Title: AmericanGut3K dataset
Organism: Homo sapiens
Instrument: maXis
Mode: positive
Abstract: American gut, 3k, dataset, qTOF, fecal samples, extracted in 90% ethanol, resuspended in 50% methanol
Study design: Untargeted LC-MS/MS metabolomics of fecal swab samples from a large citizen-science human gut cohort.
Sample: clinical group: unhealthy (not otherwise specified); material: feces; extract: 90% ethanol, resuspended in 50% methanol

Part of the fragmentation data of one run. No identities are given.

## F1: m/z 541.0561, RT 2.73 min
-----
108.0434 = 1
116.0274 = 3
156.0118 = 44
157.0151 = 4
158.0055 = 3
159.0084 = 1
177.9738 = 1
194.0829 = 1
194.1288 = 1
271.0316 = 100
272.0328 = 12
273.0277 = 8
275.0350 = 1
283.1087 = 1
462.2966 = 5
463.2941 = 1
525.2591 = 1
538.3077 = 2
539.2439 = 2
539.3190 = 1
-----

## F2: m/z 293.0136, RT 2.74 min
-----
84.0820 = 10
85.0637 = 12
92.0501 = 6
98.0620 = 7
116.0778 = 6
131.0529 = 3
132.1006 = 5
138.0539 = 6
139.0396 = 5
156.0805 = 6
177.1003 = 6
191.1253 = 5
199.9602 = 8
206.0232 = 5
206.0841 = 6
227.1759 = 4
228.1263 = 9
229.1212 = 5
229.1499 = 4
231.1308 = 4
246.0550 = 7
260.0614 = 6
262.1111 = 4
268.9205 = 3
269.1276 = 5
291.1297 = 4
291.1893 = 4
293.0155 = 100
-----

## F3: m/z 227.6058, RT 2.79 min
-----
84.9611 = 5
91.0242 = 8
123.0764 = 6
125.0349 = 6
130.0662 = 8
139.0362 = 9
141.9557 = 7
145.0198 = 32
146.0245 = 5
161.0653 = 52
163.0313 = 9
163.9467 = 9
165.0880 = 6
174.0710 = 13
174.1296 = 7
181.0424 = 7
182.0194 = 6
183.0777 = 34
184.0792 = 9
186.9610 = 7
186.9937 = 7
189.0441 = 12
203.1683 = 7
204.1247 = 12
205.0942 = 100
206.0955 = 6
207.0548 = 52
207.8766 = 6
-----

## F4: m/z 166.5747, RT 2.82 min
-----
84.9604 = 100
102.9742 = 41
116.9651 = 36
120.1429 = 58
124.0882 = 64
125.9841 = 33
132.0201 = 21
136.0562 = 29
144.9598 = 24
162.0097 = 25
163.0101 = 34
163.0710 = 58
-----

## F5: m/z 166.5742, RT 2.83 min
-----
84.9606 = 100
102.9699 = 26
105.0402 = 28
107.0483 = 25
118.9991 = 25
120.0822 = 57
124.0862 = 35
125.0825 = 17
125.8835 = 18
125.9831 = 43
126.9890 = 18
136.0551 = 46
137.0302 = 30
143.9718 = 19
148.0601 = 52
149.0196 = 21
155.0563 = 61
158.0737 = 51
160.0285 = 39
162.0119 = 31
163.0668 = 25
164.0761 = 29
-----

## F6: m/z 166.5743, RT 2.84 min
-----
87.1025 = 33
89.0601 = 28
100.9837 = 27
102.9705 = 40
120.0494 = 20
124.0875 = 49
125.9828 = 34
126.9755 = 22
133.0295 = 27
136.0561 = 39
140.0256 = 18
142.0173 = 20
142.9804 = 19
143.9967 = 19
145.0079 = 22
148.0430 = 24
149.0235 = 26
149.0510 = 23
150.0226 = 21
151.0085 = 30
154.0661 = 60
155.0578 = 22
158.0696 = 30
160.0447 = 29
161.0288 = 34
162.0552 = 18
163.0673 = 100
164.0713 = 34
-----

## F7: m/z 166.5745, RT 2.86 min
-----
84.9605 = 100
102.9679 = 23
106.0829 = 19
108.0360 = 18
111.9336 = 32
116.0512 = 17
118.9992 = 24
124.0879 = 44
127.0657 = 21
132.0189 = 30
133.0254 = 18
134.0361 = 23
135.0502 = 34
136.0542 = 39
144.0015 = 43
145.0495 = 21
147.9984 = 38
148.0574 = 23
154.0561 = 19
158.0736 = 50
163.0657 = 68
-----

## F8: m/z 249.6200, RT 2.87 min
-----
118.0830 = 8
122.0637 = 8
139.0532 = 11
143.0013 = 17
145.0175 = 43
150.1034 = 8
161.0659 = 21
165.1609 = 8
169.0397 = 8
174.0731 = 13
176.0771 = 8
181.0370 = 11
183.0777 = 51
183.9913 = 9
189.0416 = 17
196.0860 = 15
196.9703 = 7
204.7937 = 7
205.0892 = 18
207.0525 = 19
211.0515 = 7
218.1043 = 17
225.0687 = 7
226.1496 = 8
227.1021 = 100
233.0690 = 36
237.1044 = 12
241.1235 = 7
-----

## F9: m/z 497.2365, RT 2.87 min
-----
99.0446 = 2
129.1084 = 1
171.0932 = 1
172.0899 = 1
173.0978 = 1
185.1318 = 1
203.0734 = 1
230.1044 = 1
257.1000 = 1
261.1433 = 1
270.8147 = 1
288.1486 = 1
289.1451 = 1
300.1545 = 1
305.1688 = 1
349.1912 = 1
353.1057 = 1
370.1568 = 1
392.7348 = 1
403.2396 = 1
411.7010 = 1
412.9875 = 1
437.2350 = 2
460.1245 = 1
476.2106 = 1
494.1769 = 2
495.2401 = 21
497.2351 = 100
-----

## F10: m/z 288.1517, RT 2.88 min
-----
89.0374 = 6
107.9486 = 7
116.0686 = 9
122.0955 = 5
146.0555 = 6
167.0423 = 5
167.1177 = 7
170.0239 = 6
175.0834 = 7
178.9969 = 5
184.0758 = 5
189.0495 = 5
189.0830 = 13
200.8724 = 5
201.0581 = 5
227.1979 = 7
238.8033 = 8
241.1068 = 7
245.0746 = 6
245.1057 = 11
246.1142 = 13
248.1564 = 5
260.0988 = 5
264.1434 = 6
270.2030 = 5
271.1130 = 7
286.1360 = 12
288.1510 = 100
-----

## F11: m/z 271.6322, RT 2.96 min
-----
108.0474 = 7
116.0757 = 7
139.0208 = 9
139.0523 = 8
140.0492 = 8
144.0739 = 8
145.0179 = 18
156.0090 = 11
161.0132 = 9
161.0665 = 26
163.0308 = 40
174.0722 = 36
183.0779 = 56
185.0741 = 8
189.0439 = 32
196.0869 = 31
200.0472 = 9
205.0915 = 29
207.0532 = 17
209.0522 = 8
218.0959 = 8
227.1054 = 59
233.0690 = 31
234.0752 = 12
246.9612 = 8
249.1182 = 100
251.0797 = 41
259.0012 = 7
-----

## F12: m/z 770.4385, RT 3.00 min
-----
129.1062 = 9
131.0692 = 7
133.0874 = 19
141.9799 = 7
177.1110 = 8
205.0586 = 12
211.1090 = 14
240.0165 = 11
245.0799 = 7
246.1308 = 11
265.0802 = 8
358.6963 = 9
377.1090 = 10
382.1919 = 8
385.1650 = 8
424.0455 = 8
441.7193 = 9
488.4750 = 9
490.2247 = 11
512.0463 = 12
591.3676 = 18
592.3709 = 13
639.2883 = 18
672.2678 = 9
677.9515 = 10
707.3145 = 9
767.4976 = 7
770.4391 = 100
-----

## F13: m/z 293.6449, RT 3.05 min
-----
84.0824 = 12
101.0603 = 12
118.8365 = 20
133.0838 = 18
134.0844 = 16
145.0185 = 16
152.0569 = 14
155.9823 = 13
161.0647 = 23
162.0491 = 12
163.0230 = 23
169.9329 = 15
173.0877 = 16
174.0736 = 26
183.0773 = 36
189.0461 = 26
205.0920 = 17
207.0541 = 86
218.0994 = 45
221.1371 = 16
227.8756 = 14
233.0712 = 25
249.1171 = 29
251.0733 = 24
271.1277 = 100
277.0983 = 63
278.0974 = 16
280.1554 = 12
-----

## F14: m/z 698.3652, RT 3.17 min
-----
396.0971 = 2
584.1282 = 2
636.3881 = 2
651.4788 = 2
679.4244 = 2
695.4044 = 2
698.3649 = 100
-----

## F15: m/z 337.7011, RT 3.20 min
-----
80.0481 = 11
89.0599 = 100
133.0858 = 80
144.0785 = 43
166.0890 = 56
175.0990 = 15
177.1117 = 23
183.0802 = 16
188.1027 = 43
189.0424 = 20
196.0871 = 10
205.0927 = 25
207.0562 = 15
210.1182 = 24
219.1223 = 13
231.0494 = 11
232.1259 = 11
233.0731 = 16
235.0732 = 10
251.0815 = 32
254.1481 = 11
259.0795 = 13
277.0996 = 14
287.1442 = 11
315.1603 = 10
321.1208 = 16
329.1827 = 26
335.8369 = 11
-----

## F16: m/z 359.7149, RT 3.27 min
-----
87.0457 = 10
89.0600 = 100
133.0881 = 84
134.0936 = 7
144.0768 = 36
156.0787 = 9
163.0293 = 10
166.0891 = 39
167.0951 = 7
175.0994 = 8
177.1136 = 23
179.9458 = 9
188.1032 = 47
189.0385 = 12
205.0913 = 10
207.0461 = 10
221.1354 = 9
226.1100 = 7
232.1228 = 10
233.0684 = 8
252.1278 = 8
254.1425 = 11
280.1103 = 8
337.1709 = 9
340.2357 = 7
340.7120 = 23
351.2052 = 48
351.7003 = 34
-----

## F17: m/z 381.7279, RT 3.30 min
-----
87.0449 = 13
89.0602 = 100
102.0677 = 4
111.0453 = 4
133.0858 = 88
134.0885 = 6
144.0769 = 36
155.0697 = 7
155.1012 = 4
166.0899 = 35
177.1127 = 24
188.1041 = 30
199.1263 = 13
210.1167 = 28
221.1393 = 14
232.1298 = 13
254.1446 = 9
261.1305 = 5
265.1603 = 6
276.1567 = 5
309.1927 = 5
351.2028 = 4
359.1800 = 4
362.2206 = 9
362.7276 = 10
373.2125 = 29
373.7179 = 9
374.2234 = 5
-----

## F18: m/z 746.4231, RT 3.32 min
-----
89.0564 = 3
97.0554 = 2
133.0826 = 3
134.0886 = 2
154.0327 = 2
157.0185 = 2
187.0883 = 2
198.9016 = 2
241.1228 = 2
258.0726 = 2
261.0201 = 2
290.1201 = 2
299.1673 = 2
326.2189 = 2
413.0376 = 2
429.0199 = 2
453.1313 = 2
459.2403 = 2
524.1958 = 2
604.3047 = 2
665.2527 = 2
671.5800 = 2
742.4678 = 6
743.4490 = 2
743.5076 = 2
743.8231 = 3
744.1922 = 3
746.4252 = 100
-----

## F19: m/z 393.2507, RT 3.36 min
-----
80.0563 = 7
87.0452 = 10
89.0601 = 84
90.0641 = 5
102.0677 = 10
124.0799 = 16
131.0665 = 6
133.0858 = 100
134.0712 = 3
144.0764 = 7
146.0950 = 7
155.0991 = 28
164.1038 = 4
166.0916 = 10
175.0986 = 3
177.1117 = 49
188.1057 = 8
199.0208 = 6
199.1252 = 12
208.1353 = 4
219.1306 = 4
221.1385 = 28
243.1523 = 9
265.1635 = 5
287.1799 = 4
384.2358 = 11
385.2409 = 3
391.1986 = 9
-----

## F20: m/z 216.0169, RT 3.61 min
-----
133.9254 = 2
137.0152 = 4
138.0187 = 2
153.1453 = 4
164.1024 = 4
165.0107 = 13
166.0211 = 46
167.0211 = 3
181.0946 = 2
191.9676 = 3
199.1249 = 3
216.0167 = 100
-----

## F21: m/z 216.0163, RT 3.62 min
-----
84.0426 = 2
131.0068 = 5
137.0180 = 8
137.0937 = 3
165.0138 = 9
166.0180 = 21
166.9432 = 4
169.1298 = 3
203.0828 = 4
216.0165 = 100
-----

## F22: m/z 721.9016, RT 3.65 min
-----
87.0427 = 7
89.0600 = 48
133.0858 = 33
134.0924 = 5
177.1113 = 13
199.0926 = 4
221.1378 = 7
283.1734 = 8
305.1612 = 12
327.2012 = 4
349.1839 = 11
393.2107 = 10
437.2345 = 20
438.2416 = 5
459.2804 = 5
481.2588 = 16
525.2841 = 11
569.3151 = 9
613.3425 = 4
710.4027 = 57
710.9025 = 46
711.4034 = 17
711.9078 = 9
718.3815 = 25
718.9049 = 69
719.4158 = 61
719.9193 = 22
721.8974 = 100
-----

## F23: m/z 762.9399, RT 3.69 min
-----
87.0460 = 12
89.0604 = 80
133.0857 = 100
134.0896 = 9
177.1114 = 43
221.1432 = 9
283.1765 = 8
305.1585 = 9
327.2027 = 13
331.1827 = 11
349.1772 = 12
393.2092 = 11
437.2349 = 8
481.2631 = 17
525.2871 = 13
613.3372 = 8
743.4352 = 22
743.9376 = 16
751.9521 = 70
752.4532 = 45
752.9545 = 29
753.4641 = 13
754.4279 = 40
754.9332 = 43
755.4323 = 24
760.4654 = 66
760.9614 = 48
762.9367 = 75
-----

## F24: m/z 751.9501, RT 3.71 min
-----
87.0446 = 26
89.0609 = 100
111.0429 = 10
113.0614 = 9
131.0688 = 11
133.0857 = 87
134.0889 = 13
137.0608 = 9
175.0922 = 10
177.1115 = 44
239.1529 = 11
243.1237 = 12
283.1731 = 16
349.1905 = 11
393.2094 = 24
415.2545 = 10
419.2280 = 21
437.2396 = 18
481.2557 = 19
507.2728 = 10
525.2880 = 8
526.2988 = 8
613.3384 = 8
632.8663 = 12
743.4337 = 27
743.9385 = 38
744.4399 = 10
751.9510 = 67
-----

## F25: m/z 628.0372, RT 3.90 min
-----
87.0434 = 18
89.0607 = 100
95.0484 = 8
133.0867 = 87
137.0601 = 8
177.1123 = 58
221.1379 = 19
233.0671 = 9
239.1540 = 12
254.1475 = 11
265.1624 = 9
283.1772 = 14
309.1941 = 9
327.2011 = 23
331.1847 = 8
371.2264 = 10
437.2357 = 13
481.2515 = 13
503.3085 = 8
504.3080 = 8
525.2795 = 14
547.3431 = 9
569.3250 = 10
591.3547 = 12
613.3346 = 8
619.3726 = 9
620.6997 = 7
625.0407 = 15
-----

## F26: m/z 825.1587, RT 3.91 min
-----
87.0455 = 10
89.0604 = 75
133.0854 = 100
175.0963 = 13
176.1037 = 9
177.1121 = 76
222.1461 = 9
283.1718 = 14
305.1601 = 11
327.2020 = 22
353.2136 = 9
371.2301 = 36
374.1691 = 8
388.2533 = 9
393.2047 = 11
395.2238 = 8
415.2533 = 16
417.2616 = 8
432.2781 = 12
437.2366 = 21
459.2790 = 27
476.3139 = 11
481.2652 = 8
503.3058 = 13
507.2928 = 10
525.2894 = 11
569.3133 = 17
613.3348 = 12
-----

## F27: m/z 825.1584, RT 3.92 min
-----
87.0461 = 9
89.0592 = 71
133.0856 = 100
175.0990 = 11
177.1124 = 34
221.1399 = 13
222.1399 = 13
239.1405 = 12
265.1606 = 10
283.1728 = 11
305.1603 = 16
327.2014 = 24
328.2038 = 15
371.2216 = 27
372.2231 = 10
388.2570 = 10
393.2075 = 15
394.2126 = 10
397.2380 = 15
415.2531 = 32
459.2824 = 20
476.3052 = 10
481.2544 = 10
483.2908 = 10
503.3155 = 9
525.2813 = 15
547.3469 = 13
823.1290 = 12
-----

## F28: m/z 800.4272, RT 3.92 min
-----
89.0608 = 82
133.0845 = 64
144.9915 = 9
149.0219 = 22
177.1095 = 32
193.0523 = 100
195.0513 = 9
221.1404 = 9
237.0762 = 86
281.1007 = 17
289.1660 = 10
295.0045 = 11
327.2108 = 11
337.1561 = 10
377.2245 = 11
379.1858 = 10
380.2021 = 10
395.2218 = 16
405.0546 = 9
415.2559 = 12
474.3209 = 11
569.2983 = 19
594.6995 = 10
620.2222 = 11
658.3730 = 9
714.0560 = 9
783.3925 = 21
800.4282 = 70
-----

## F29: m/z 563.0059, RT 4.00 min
-----
80.0574 = 12
87.0459 = 10
89.0594 = 68
103.0346 = 9
131.0695 = 9
133.0880 = 100
155.1090 = 18
161.1244 = 9
166.0883 = 10
168.1146 = 12
177.1130 = 53
210.1163 = 16
231.1118 = 9
235.7981 = 11
255.0933 = 10
265.1563 = 18
276.1540 = 17
287.1754 = 9
316.1531 = 9
353.2233 = 13
397.2365 = 10
476.6501 = 10
503.2961 = 10
505.2655 = 11
540.8391 = 8
560.2630 = 22
560.9926 = 9
561.2610 = 16
-----

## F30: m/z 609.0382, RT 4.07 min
-----
87.0457 = 28
89.0593 = 83
102.0691 = 35
115.0249 = 12
117.0910 = 24
124.0810 = 25
133.0857 = 100
155.0983 = 31
177.1131 = 77
177.1622 = 14
180.1059 = 23
190.1192 = 15
199.1248 = 28
221.1364 = 43
222.1376 = 16
230.7446 = 14
243.1541 = 30
249.1555 = 11
278.1832 = 13
279.8544 = 15
287.1744 = 13
292.8414 = 13
303.1702 = 26
309.1909 = 12
331.1708 = 13
367.2615 = 12
545.2048 = 14
599.6994 = 11
-----

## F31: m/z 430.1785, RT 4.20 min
-----
93.0174 = 4
116.0508 = 6
117.0707 = 3
132.0451 = 3
141.0690 = 2
144.0445 = 100
147.1152 = 3
174.9006 = 3
175.0980 = 2
177.1148 = 3
193.1870 = 3
211.0921 = 4
219.1027 = 2
269.1286 = 5
276.1572 = 3
287.1410 = 13
288.1483 = 6
327.0705 = 2
356.1292 = 2
387.0578 = 2
390.3170 = 3
393.2594 = 4
396.1880 = 3
397.1466 = 3
406.2192 = 2
428.2136 = 3
428.2876 = 4
430.1759 = 13
-----

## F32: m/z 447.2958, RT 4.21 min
-----
123.0566 = 3
137.0542 = 4
147.1224 = 3
166.0848 = 3
169.1093 = 3
193.0527 = 11
194.0561 = 3
224.1300 = 3
229.1228 = 2
230.0713 = 2
237.0759 = 10
239.1193 = 3
249.9710 = 2
251.0916 = 5
255.0979 = 3
269.0730 = 3
305.0814 = 6
314.1604 = 4
319.2429 = 2
320.6707 = 3
346.2527 = 4
349.1458 = 3
383.2544 = 2
385.0849 = 2
387.0666 = 2
405.2151 = 3
445.1968 = 2
447.2916 = 100
-----

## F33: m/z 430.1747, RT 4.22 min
-----
97.0620 = 3
99.0680 = 3
116.0497 = 8
144.0441 = 100
145.0465 = 11
151.0628 = 3
175.0959 = 3
186.1361 = 3
210.0880 = 3
224.1999 = 3
227.1180 = 4
228.1492 = 3
234.1514 = 3
265.0883 = 4
269.1342 = 4
270.1338 = 4
271.1034 = 4
272.1144 = 4
278.1681 = 3
287.1417 = 14
288.1432 = 9
406.0712 = 5
410.2801 = 3
411.1566 = 3
423.2447 = 4
427.2885 = 3
428.3015 = 8
430.1790 = 28
-----

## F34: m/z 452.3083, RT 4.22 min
-----
87.0257 = 8
87.0428 = 7
91.0442 = 9
101.0599 = 7
131.0698 = 15
137.0437 = 6
138.0537 = 9
151.1090 = 6
156.0713 = 18
159.0323 = 7
167.1081 = 6
201.1680 = 6
238.1682 = 7
246.1512 = 7
251.0812 = 8
258.0474 = 8
269.2001 = 7
271.2090 = 7
310.2398 = 7
312.1754 = 6
316.2099 = 7
398.7258 = 9
406.3117 = 8
413.2614 = 6
419.2924 = 9
437.9026 = 8
450.3010 = 10
452.3140 = 100
-----

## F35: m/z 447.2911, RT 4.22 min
-----
103.0369 = 4
117.0711 = 5
133.0840 = 5
137.0408 = 7
158.0796 = 9
185.1395 = 4
192.8828 = 4
193.0663 = 6
209.0996 = 5
215.0363 = 5
227.1444 = 14
237.0780 = 10
238.1436 = 5
239.1458 = 5
266.1826 = 5
290.0741 = 5
333.1559 = 5
338.2503 = 5
363.1484 = 6
385.0886 = 6
385.1940 = 5
410.2658 = 6
426.0529 = 6
428.2765 = 9
444.1485 = 7
445.2260 = 7
445.2830 = 6
447.2950 = 100
-----

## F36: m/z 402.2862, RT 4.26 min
-----
115.9594 = 7
121.0953 = 5
123.1177 = 5
126.0945 = 6
131.0963 = 9
133.9668 = 5
144.1017 = 13
155.1443 = 8
157.0539 = 5
161.0962 = 5
163.1455 = 9
165.1336 = 6
173.0944 = 7
195.0252 = 5
199.1694 = 5
235.0597 = 7
239.1318 = 7
241.1902 = 6
247.9326 = 6
281.0521 = 8
282.1907 = 10
351.2258 = 5
369.1678 = 5
369.2370 = 6
384.2328 = 6
400.2365 = 7
400.2676 = 17
402.2885 = 100
-----

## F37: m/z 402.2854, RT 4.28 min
-----
85.0295 = 9
85.1002 = 5
95.0840 = 6
103.0390 = 7
105.0730 = 6
117.9638 = 6
121.0994 = 5
137.1426 = 5
147.0445 = 5
163.1432 = 14
164.1545 = 7
168.0600 = 6
199.0392 = 5
199.1743 = 5
209.1159 = 8
213.0760 = 5
224.1733 = 6
264.1248 = 5
274.9373 = 5
282.1158 = 6
325.1981 = 7
333.1991 = 5
369.2477 = 6
379.1910 = 6
381.4644 = 8
400.2259 = 7
400.2660 = 7
402.2869 = 100
-----

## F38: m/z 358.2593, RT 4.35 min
-----
78.8754 = 12
81.0703 = 19
85.0281 = 18
86.0981 = 10
93.0718 = 14
104.0446 = 11
137.1345 = 17
153.0927 = 10
153.1239 = 7
155.1455 = 11
157.1040 = 9
158.0608 = 10
163.1043 = 8
168.0897 = 9
173.1396 = 7
188.0990 = 7
194.1118 = 7
207.1193 = 8
210.1222 = 8
281.2390 = 8
297.0740 = 8
310.6716 = 9
324.2489 = 8
325.6894 = 10
339.2404 = 18
356.2352 = 11
356.2611 = 13
358.2582 = 100
-----

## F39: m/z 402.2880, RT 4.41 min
-----
85.0277 = 5
93.0516 = 3
95.0867 = 3
115.9586 = 3
123.1180 = 4
130.0857 = 3
133.0990 = 3
133.9675 = 4
149.9855 = 3
155.1454 = 19
156.1441 = 5
163.1445 = 4
165.1563 = 3
179.1737 = 3
257.0878 = 3
276.0734 = 4
279.1933 = 3
279.9569 = 4
281.1422 = 4
289.1848 = 3
291.1763 = 3
295.0870 = 3
305.1783 = 4
309.2162 = 3
325.1996 = 4
351.1003 = 4
367.2352 = 4
402.2852 = 100
-----

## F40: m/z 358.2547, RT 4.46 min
-----
81.0740 = 57
85.0296 = 73
95.0864 = 100
121.1031 = 59
135.1188 = 84
137.1278 = 53
153.1272 = 59
155.1449 = 86
158.1025 = 67
170.0597 = 53
171.0852 = 51
201.1525 = 49
203.1761 = 49
207.1453 = 69
221.1586 = 88
223.1340 = 86
225.1072 = 73
249.0917 = 84
255.1057 = 57
272.1260 = 59
289.1862 = 71
299.1891 = 63
306.8152 = 63
319.1002 = 76
341.2678 = 78
342.1350 = 82
349.2071 = 59
356.0901 = 69
-----

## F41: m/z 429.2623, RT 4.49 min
-----
99.0806 = 2
109.1029 = 2
117.1045 = 2
133.0993 = 2
147.0739 = 2
182.0695 = 2
189.1126 = 3
193.1214 = 2
211.1319 = 2
249.1792 = 2
257.1830 = 2
266.1964 = 3
269.1923 = 5
271.2113 = 3
288.9310 = 2
312.2031 = 3
313.2041 = 2
338.1309 = 2
387.2823 = 2
391.2644 = 2
397.1947 = 2
417.7438 = 2
425.1559 = 2
426.7394 = 4
427.2043 = 5
427.2717 = 2
427.3110 = 2
429.2638 = 100
-----

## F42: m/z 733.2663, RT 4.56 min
-----
89.0594 = 6
120.0801 = 7
158.9882 = 5
180.9317 = 8
193.0998 = 6
205.1236 = 5
214.9241 = 7
237.1442 = 6
240.0484 = 6
244.0730 = 7
261.1272 = 5
286.0525 = 6
305.0347 = 6
335.1820 = 6
351.0971 = 6
386.1064 = 6
411.1360 = 7
420.2054 = 7
425.2378 = 7
483.2562 = 8
485.1595 = 7
499.1852 = 8
598.2572 = 6
713.2919 = 7
730.2590 = 8
730.3233 = 7
730.4001 = 8
733.2631 = 100
-----

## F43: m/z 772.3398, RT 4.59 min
-----
89.0625 = 11
133.0833 = 19
149.0197 = 11
149.1364 = 11
193.0474 = 19
216.1401 = 11
237.1383 = 12
247.0915 = 10
254.0977 = 10
296.2016 = 12
340.9298 = 10
341.0656 = 10
354.7183 = 11
359.0755 = 11
385.0897 = 75
386.0956 = 37
407.2299 = 11
429.1188 = 24
544.2399 = 14
613.7475 = 13
616.2974 = 12
658.4195 = 11
755.2446 = 10
755.3193 = 15
756.3133 = 15
770.3486 = 14
770.4565 = 15
772.3381 = 100
-----

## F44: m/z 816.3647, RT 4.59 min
-----
117.0711 = 7
133.0830 = 21
149.0195 = 14
177.1224 = 9
188.1054 = 7
190.1277 = 12
193.0487 = 45
267.0778 = 12
309.1894 = 13
323.2121 = 8
333.8202 = 7
357.2774 = 11
385.0503 = 8
385.0900 = 100
386.0975 = 17
391.0379 = 8
429.1137 = 29
453.1625 = 7
469.2646 = 7
473.1361 = 13
517.1714 = 10
526.7267 = 10
602.2079 = 9
669.1703 = 8
799.3148 = 17
799.3647 = 12
800.3480 = 11
816.3647 = 53
-----

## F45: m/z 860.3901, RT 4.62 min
-----
89.0646 = 14
149.0213 = 8
171.0795 = 7
193.0459 = 20
269.9022 = 6
297.0315 = 8
299.1273 = 8
310.8972 = 7
341.0664 = 11
383.2275 = 10
385.0939 = 100
386.0969 = 12
389.1483 = 8
409.0957 = 10
429.1203 = 15
430.1218 = 8
483.1452 = 8
531.9938 = 8
533.2974 = 7
601.2428 = 10
646.7090 = 8
702.2149 = 7
731.3220 = 8
840.8185 = 8
842.0170 = 7
843.3313 = 9
843.3846 = 12
860.3796 = 62
-----

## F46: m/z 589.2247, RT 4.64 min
-----
89.0587 = 13
123.1100 = 8
133.0863 = 12
150.1341 = 8
162.0528 = 14
175.0578 = 12
183.1375 = 11
191.7892 = 9
214.0722 = 11
222.1436 = 10
229.0972 = 23
241.0989 = 13
243.1122 = 16
246.0869 = 8
255.1127 = 19
260.0927 = 9
271.1169 = 8
287.1040 = 16
288.1031 = 8
289.1189 = 12
301.1304 = 14
332.1871 = 10
458.1801 = 9
527.2413 = 10
571.2321 = 17
572.2134 = 11
585.0605 = 11
589.2284 = 100
-----

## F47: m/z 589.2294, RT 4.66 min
-----
124.0796 = 10
133.0850 = 17
162.0533 = 12
183.1418 = 10
188.0901 = 10
225.0960 = 10
227.0801 = 15
229.1011 = 16
239.1076 = 9
241.0965 = 19
243.1131 = 11
244.1458 = 10
256.1129 = 9
283.1088 = 12
287.1053 = 24
288.1156 = 14
289.1209 = 14
301.1127 = 12
302.1196 = 15
303.1503 = 10
331.9649 = 11
376.1469 = 11
394.1715 = 11
404.4925 = 9
486.8723 = 9
571.1289 = 9
587.2816 = 11
589.2327 = 100
-----

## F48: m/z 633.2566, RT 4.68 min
-----
131.0681 = 3
133.0860 = 7
163.0870 = 4
172.0762 = 3
195.0963 = 3
204.9843 = 3
212.1281 = 4
225.1030 = 4
237.1057 = 3
254.1174 = 4
255.1156 = 6
256.1142 = 4
257.1281 = 3
272.1143 = 4
286.1215 = 4
299.1391 = 27
300.1424 = 5
301.1238 = 4
305.0338 = 3
315.1345 = 5
326.1265 = 3
327.1423 = 6
399.1549 = 3
427.1488 = 7
429.1694 = 8
573.8582 = 3
616.2657 = 3
633.2539 = 100
-----

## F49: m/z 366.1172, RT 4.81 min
-----
85.0267 = 11
109.9244 = 10
120.0932 = 9
136.0453 = 10
139.0524 = 10
156.0803 = 28
157.0826 = 14
167.0710 = 9
169.0574 = 10
184.0760 = 40
185.0844 = 23
194.0593 = 13
196.0774 = 41
200.0233 = 16
238.1263 = 15
239.1245 = 9
240.0617 = 21
240.1376 = 100
241.0734 = 10
249.0651 = 11
280.1138 = 11
284.1275 = 57
285.1270 = 25
301.9880 = 9
313.2180 = 9
331.8522 = 12
348.0949 = 20
364.2526 = 18
-----

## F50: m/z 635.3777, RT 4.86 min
-----
138.0218 = 8
140.9993 = 7
186.0794 = 13
198.0106 = 6
201.1033 = 7
204.0849 = 15
205.0949 = 7
255.1095 = 6
256.1181 = 14
265.1632 = 7
269.1324 = 6
270.0484 = 8
283.1099 = 18
284.1109 = 6
299.1406 = 45
300.1406 = 15
301.1242 = 18
316.9041 = 7
317.1188 = 8
425.1292 = 8
429.1697 = 8
443.1494 = 12
459.3470 = 34
465.2010 = 8
583.2541 = 7
615.2581 = 8
633.2505 = 100
635.3740 = 25
-----

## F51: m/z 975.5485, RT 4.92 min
-----
126.0302 = 6
135.0814 = 10
158.9758 = 8
207.0227 = 7
209.1360 = 8
215.1724 = 8
248.0976 = 6
258.0418 = 8
269.1440 = 8
297.1231 = 24
299.1425 = 7
331.1907 = 8
381.3249 = 7
405.1674 = 7
405.2710 = 7
488.2646 = 6
547.2988 = 9
569.2876 = 7
579.2233 = 6
583.2549 = 100
583.6124 = 8
584.2678 = 19
645.1253 = 6
671.9617 = 8
693.3287 = 7
820.9319 = 10
856.3705 = 6
861.3787 = 6
-----
